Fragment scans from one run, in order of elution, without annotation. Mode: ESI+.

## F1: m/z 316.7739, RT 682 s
80.947:620;
107.087:600;
138.062:650;
140.902:880;
149.057:920;
256.115:1000;
257.133:990;
272.145:710;
314.335:610;
315.174:900

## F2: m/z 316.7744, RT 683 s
80.945:859;
135.114:923;
176.879:846;
180.215:769;
184.235:974;
193.122:769;
205.121:987;
213.109:923;
213.147:833;
278.133:1000

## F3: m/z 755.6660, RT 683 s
254.822:393;
256.819:313;
372.736:488;
428.698:369;
430.694:782;
432.695:645;
434.689:439;
488.655:1000;
490.651:795;
492.651:415

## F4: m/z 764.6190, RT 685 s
254.821:571;
256.818:401;
372.737:289;
374.731:315;
486.655:453;
488.653:525;
490.650:332;
546.613:410;
548.612:1000;
550.608:297

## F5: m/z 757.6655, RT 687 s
254.822:407;
256.817:356;
370.736:342;
430.697:326;
432.691:709;
434.692:450;
486.656:325;
488.655:799;
490.652:1000;
546.612:589

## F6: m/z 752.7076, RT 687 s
233.023:408;
254.822:360;
374.731:329;
428.698:293;
430.696:653;
432.693:1000;
434.691:363;
485.692:284;
486.660:358;
488.656:823

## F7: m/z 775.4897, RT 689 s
200.863:365;
254.821:535;
256.820:1000;
372.741:428;
374.737:586;
432.697:814;
490.651:379;
548.611:295;
550.618:323;
552.606:288

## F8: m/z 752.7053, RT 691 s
254.819:302;
256.820:278;
428.697:287;
430.695:1000;
432.690:979;
434.689:880;
483.702:394;
486.656:633;
488.651:964;
490.651:308

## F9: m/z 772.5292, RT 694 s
312.775:381;
372.739:334;
548.606:427;
604.568:369;
606.567:456;
608.563:1000;
610.567:523;
612.562:372;
664.531:390;
666.520:549

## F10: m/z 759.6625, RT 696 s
256.818:383;
372.738:304;
430.698:448;
432.690:491;
434.693:421;
488.653:548;
490.653:1000;
546.609:637;
548.607:397;
550.606:430

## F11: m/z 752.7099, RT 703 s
254.821:316;
372.738:237;
374.736:283;
427.732:201;
428.697:247;
430.696:1000;
432.692:879;
434.691:396;
486.656:244;
488.652:621

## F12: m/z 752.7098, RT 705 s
254.821:309;
258.815:246;
370.740:234;
372.736:344;
428.697:353;
430.695:1000;
432.696:766;
434.690:331;
486.654:308;
488.656:423

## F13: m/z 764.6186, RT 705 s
254.822:763;
256.820:626;
430.696:714;
432.696:518;
488.654:693;
490.654:654;
546.613:492;
548.611:1000;
550.610:526;
606.575:526

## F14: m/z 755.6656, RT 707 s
256.820:332;
372.737:330;
374.732:365;
430.701:378;
432.690:653;
434.690:450;
486.653:358;
488.652:1000;
490.653:943;
546.615:369

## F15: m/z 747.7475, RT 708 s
312.779:258;
372.739:577;
374.736:612;
427.739:537;
428.699:1000;
429.730:400;
430.696:586;
432.692:603;
483.702:409;
485.692:288

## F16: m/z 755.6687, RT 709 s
256.817:317;
428.701:384;
430.697:606;
432.696:635;
436.688:302;
486.656:375;
487.696:331;
488.655:874;
490.653:1000;
546.616:281

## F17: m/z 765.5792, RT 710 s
254.823:728;
372.737:883;
430.696:650;
432.692:901;
488.655:1000;
548.612:629;
550.608:907;
552.608:772;
606.573:934;
608.569:656

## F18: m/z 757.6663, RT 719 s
256.821:480;
258.814:480;
283.262:777;
374.732:505;
428.697:515;
432.693:572;
434.689:502;
488.657:1000;
544.617:525;
546.612:433

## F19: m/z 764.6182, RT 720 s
430.695:668;
432.698:1000;
488.655:754;
490.654:898;
494.652:431;
546.617:585;
548.615:820;
550.609:735;
552.599:420;
602.569:458

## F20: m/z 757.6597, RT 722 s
254.822:259;
256.815:252;
283.259:1000;
372.739:287;
430.698:601;
432.692:424;
486.655:401;
544.609:271;
546.609:672;
548.606:266

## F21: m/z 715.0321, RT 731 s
136.934:172;
166.916:177;
179.088:142;
225.278:151;
282.199:154;
283.264:1000;
316.781:149;
349.263:182;
456.789:145;
713.080:166

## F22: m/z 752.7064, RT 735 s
256.817:354;
374.733:490;
427.740:270;
428.693:270;
430.694:888;
432.689:658;
434.686:514;
436.685:274;
486.655:471;
488.651:1000

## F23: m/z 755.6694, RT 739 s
254.819:278;
372.740:304;
430.699:369;
432.696:718;
434.692:544;
486.658:299;
488.656:1000;
490.654:671;
492.651:490;
546.608:338

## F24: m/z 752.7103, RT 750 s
254.820:267;
372.736:281;
374.739:289;
428.694:327;
430.697:1000;
432.692:836;
434.693:502;
483.695:289;
486.660:340;
488.656:598

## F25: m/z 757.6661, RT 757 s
256.819:361;
258.816:374;
372.737:367;
432.694:411;
434.683:416;
486.659:319;
488.655:818;
490.654:1000;
544.611:359;
546.611:666

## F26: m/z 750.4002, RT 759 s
374.731:322;
427.733:196;
430.697:453;
432.690:255;
434.686:235;
488.655:194;
709.376:1000;
710.378:280;
711.372:428;
712.385:188

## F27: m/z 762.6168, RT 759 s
372.736:360;
374.738:360;
428.701:399;
430.693:647;
432.693:649;
488.658:1000;
546.616:385;
548.606:981;
550.605:712;
606.570:422

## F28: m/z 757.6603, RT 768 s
254.819:541;
256.821:383;
370.734:446;
372.732:621;
428.699:456;
432.691:1000;
436.685:475;
544.615:535;
546.603:617;
548.610:571

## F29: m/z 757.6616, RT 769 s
258.813:257;
299.060:248;
372.734:613;
374.729:266;
376.726:272;
430.694:300;
432.693:374;
434.685:320;
486.659:252;
488.653:1000

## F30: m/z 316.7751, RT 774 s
80.944:933;
90.051:731;
147.100:615;
196.859:702;
198.862:846;
213.113:1000;
217.072:586;
239.111:635;
255.162:615;
256.124:654

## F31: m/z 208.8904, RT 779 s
82.064:140;
83.058:241;
101.980:122;
110.062:107;
112.061:140;
120.835:143;
124.087:129;
138.037:109;
148.087:345;
150.064:1000

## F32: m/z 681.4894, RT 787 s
135.002:304;
158.964:623;
164.005:275;
208.888:281;
216.921:696;
226.950:1000;
540.468:800;
541.478:377;
638.453:362;
681.486:426

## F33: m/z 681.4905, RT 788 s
120.961:322;
164.006:329;
216.919:448;
218.916:199;
226.949:747;
500.482:201;
540.472:1000;
541.477:431;
639.458:272;
681.490:403

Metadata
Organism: Porites
Mass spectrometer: maXis
Study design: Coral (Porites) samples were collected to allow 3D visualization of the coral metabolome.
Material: coral tissue
Dataset: 3D Coral Metabolomics
Repository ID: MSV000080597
